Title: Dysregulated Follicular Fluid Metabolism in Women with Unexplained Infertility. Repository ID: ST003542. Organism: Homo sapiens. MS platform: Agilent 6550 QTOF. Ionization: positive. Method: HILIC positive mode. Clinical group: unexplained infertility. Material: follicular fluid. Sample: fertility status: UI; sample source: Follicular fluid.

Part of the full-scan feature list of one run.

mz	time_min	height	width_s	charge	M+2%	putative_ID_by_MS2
309.127	8.00	1.8e6	13	1	2
291.117	8.00	5.1e5	13	1	2
273.106	8.00	4.6e5	13	1	-
141.064	8.00	1.4e5	16	1	-
225.085	8.00	1.1e5	13	1	-
249.074	8.00	7.6e4	43	1	4
208.059	8.00	7.3e4	13	1	-
238.069	8.00	3.1e4	13	-	-
256.079	8.00	2.8e4	13	1	-
331.108	8.00	1.9e4	13	-	-
255.095	8.00	1.4e4	13	-	-
229.116	8.06	5.6e4	24	1	-
220.079	8.06	2.6e4	17	-	-
202.069	8.06	1.0e4	17	-	-
320.168	8.11	6.1e5	18	1	3
302.158	8.11	3.5e5	14	1	2
247.091	8.11	4.7e4	17	-	-
264.105	8.11	2.6e4	21	-	-
282.115	8.11	2.0e4	21	-	-
246.094	8.11	1.0e4	21	-	-
250.086	8.29	1.1e4	19	-	-
157.059	8.43	4.8e4	21	-	-
295.147	8.43	4.5e4	24	1	-
337.169	8.50	3.6e5	17	1	-
217.127	8.50	1.4e4	17	-	-
293.179	8.50	1.3e4	17	-	-
173.137	8.50	1.1e4	17	-	-
309.162	8.64	2.8e4	32	1	-
291.152	8.64	9.7e3	19	-	-
220.115	8.69	1.9e4	44	-	-
164.928	8.77	2.9e4	186	-	-
332.143	8.95	2.2e5	20	1	2
288.153	8.95	6.0e4	20	1	-
300.116	8.95	4.0e4	24	1	-
256.126	8.95	1.1e4	24	-	-
318.127	9.02	3.9e5	24	1	2
198.085	9.02	4.9e4	24	1	-
238.116	9.02	4.0e4	24	-	-
154.096	9.02	3.8e4	24	1	-
204.042	9.02	2.0e4	15	-	-
274.137	9.02	1.4e4	24	1	-
282.106	9.02	1.1e4	19	-	-
241.029	9.11	2.6e4	20	-	-
263.011	9.11	1.0e4	20	-	-
304.159	9.16	9.6e3	16	-	-
318.188	9.82	1.4e4	21	1	-
560.186	9.89	4.9e4	23	1	8
286.162	10.03	2.5e4	22	1	-
382.862	10.38	1.2e4	195	-	-
217.087	10.58	1.9e4	173	-	-
131.014	10.58	1.6e4	173	1	-
177.056	10.64	9.4e4	168	-	-
135.009	10.64	8.9e4	168	-	-
137.025	10.64	4.8e4	173	-	-
159.046	10.78	3.4e5	173	1	3
173.090	10.84	2.8e5	25	1	-
116.999	10.84	2.6e4	173	1	-
191.071	10.97	2.6e4	194	1	-
149.024	10.97	2.5e4	190	1	-
259.090	10.97	2.4e4	20	1	-
298.050	10.97	1.6e4	11	-	-
127.049	10.97	1.6e4	20	-	-
161.060	10.97	1.3e4	182	-	-
586.202	11.33	3.8e4	47	1	9
275.097	11.38	4.4e4	129	1	-
204.066	11.38	3.8e4	79	1	5
252.105	11.46	1.6e4	20	-	-
218.083	11.46	1.1e4	366	1	-
274.088	11.46	1.0e4	20	-	-
250.985	11.46	9.8e3	34	-	-
391.168	11.52	1.6e4	22	1	-
290.157	11.75	3.6e4	34	1	-
210.074	12.05	1.3e4	21	-	-
255.098	12.05	1.2e4	18	-	-
160.057	12.11	1.7e4	52	-	-
139.049	12.19	1.5e5	32	1	-
121.038	12.19	1.6e4	35	-	-
218.099	12.19	1.6e4	35	1	-
276.141	12.34	1.1e5	18	1	2
130.085	12.48	9.6e3	70	-	-
309.127	12.53	5.5e5	17	1	2	C11H21N2O8+
147.075	12.53	9.9e4	20	1	1
291.116	12.53	6.9e4	20	1	-
331.108	12.53	3.5e4	20	1	-
273.105	12.53	2.8e4	20	1	-
189.085	12.53	1.7e4	20	1	-
172.058	12.53	9.8e3	25	-	-
225.085	12.53	9.8e3	26	-	-
282.116	12.68	1.0e4	26	-	-
275.120	12.77	4.5e4	43	-	-
184.071	12.77	2.8e4	44	-	-
217.081	12.77	1.7e4	40	-	-
262.126	12.98	3.5e4	27	-	-
528.160	13.07	2.9e4	27	1	8
380.182	13.13	1.4e4	346	1	-
317.094	13.21	1.1e4	21	1	-
159.046	13.27	1.2e5	52	1	-
275.096	13.27	4.2e4	254	-	-
135.009	13.27	3.5e4	48	-	-
295.130	13.27	2.3e4	224	1	-
177.056	13.35	3.4e4	58	-	-
455.115	13.35	3.3e4	44	1	10
261.142	13.35	1.1e4	40	-	-
235.060	13.56	8.6e5	395	1	3
212.093	13.56	1.6e5	350	1	5
283.130	13.56	7.6e4	380	1	5
366.166	13.56	1.9e4	266	1	-
391.168	13.56	1.5e4	21	-	-
202.080	13.56	1.2e4	26	1	-
176.072	13.65	1.9e4	355	-	-
276.093	13.65	9.8e3	144	-	-
347.091	13.71	1.8e4	26	1	12
248.111	13.71	1.1e4	26	-	-
187.106	13.85	2.6e4	27	-	-
189.085	13.94	1.3e4	22	1	-
247.126	13.94	1.0e4	22	-	-
130.085	14.15	2.2e4	33	1	-
162.074	14.25	2.2e4	27	-	-
144.064	14.25	1.6e4	27	-	-
154.048	14.30	1.1e4	151	-	-
292.101	14.40	1.8e5	20	1	-
310.111	14.40	1.4e5	20	1	2
274.090	14.40	2.6e4	20	-	-
276.117	14.58	2.5e5	25	1	2	C10H18N3O6+
147.075	14.58	7.0e4	25	-	-
219.096	14.58	1.9e4	28	1	-
425.204	14.67	1.2e4	353	-	-
298.099	14.67	1.2e4	25	-	-
308.161	14.67	1.1e4	370	-	-
130.049	14.73	2.9e5	33	1	1
354.166	14.73	3.5e4	384	-	-
326.171	14.73	1.9e4	362	1	-
148.059	14.82	3.4e5	30	1	1
102.054	14.82	4.8e4	30	1	-
397.208	14.82	1.5e4	370	1	-
409.208	14.82	1.3e4	247	1	-
423.223	14.87	2.0e4	384	1	-
352.187	14.96	2.5e4	392	-	-
322.176	14.96	1.0e4	370	-	-
438.168	15.01	1.5e4	28	1	-
281.150	15.01	9.9e3	384	-	-
205.080	15.14	1.4e4	28	-	-
297.145	15.81	5.1e4	405	1	-
368.181	15.96	1.8e4	395	-	-
421.208	16.10	9.9e3	404	-	-
118.085	16.32	8.7e4	370	-	-
175.088	16.41	1.6e4	353	-	-
217.048	16.41	9.7e3	152	1	-
158.062	16.55	2.4e4	353	-	-
274.272	16.55	1.8e4	41	-	-
816.636	16.61	6.5e4	10	1	-
772.609	16.61	6.4e4	10	1	-
860.661	16.61	6.2e4	10	1	-
728.583	16.61	5.7e4	10	1	-
904.687	16.61	5.2e4	10	1	-
684.557	16.61	4.9e4	15	1	-
571.425	16.61	4.6e4	10	2	-
593.438	16.61	4.5e4	10	2	-
615.451	16.61	4.2e4	10	2	-
549.412	16.61	4.0e4	10	2	-
948.713	16.61	4.0e4	10	1	-
637.464	16.61	3.7e4	10	2	-
527.399	16.61	3.6e4	10	2	-
659.477	16.61	3.0e4	10	2	-
505.386	16.61	2.9e4	10	2	-
992.739	16.61	2.8e4	10	-	-
681.490	16.61	2.3e4	10	2	-
483.373	16.61	2.0e4	10	2	-
703.503	16.61	1.7e4	10	-	-
323.173	16.61	1.5e4	42	-	-
725.516	16.61	1.3e4	10	-	-
461.360	16.61	1.0e4	15	-	-
609.277	16.67	2.4e5	42	1	6	C33H41N2O9+
441.294	16.67	1.4e5	16	1	-
413.263	16.67	5.1e4	15	1	-
640.531	16.67	3.9e4	15	1	-
596.505	16.67	3.3e4	15	-	-
338.339	16.67	2.6e4	15	1	-
116.106	16.67	2.5e4	329	-	-
552.479	16.67	2.5e4	15	-	-
391.281	16.67	2.4e4	15	1	-
508.453	16.67	1.5e4	15	-	-
127.147	16.67	1.2e4	20	-	-
419.312	16.73	7.9e4	16	1	-
493.348	16.73	6.8e4	16	1	-
488.391	16.73	3.8e4	16	-	-
327.250	16.73	3.1e4	13	-	-
469.325	16.80	4.3e4	13	1	-
521.377	16.80	2.3e4	16	-	-
447.343	16.80	2.3e4	13	-	-
516.421	16.80	1.6e4	16	-	-
382.862	16.80	1.0e4	150	-	-
537.531	16.95	9.2e4	25	1	6
663.449	16.95	4.2e4	22	1	11
559.513	16.95	3.9e4	30	1	7	C34H68N2NaO2+
537.390	16.95	2.6e4	17	1	-
565.562	17.07	8.0e4	28	1	8
587.544	17.07	3.7e4	24	1	8	C36H72N2NaO2+
164.928	17.07	3.3e4	58	-	-
647.454	17.07	1.7e4	21	1	11
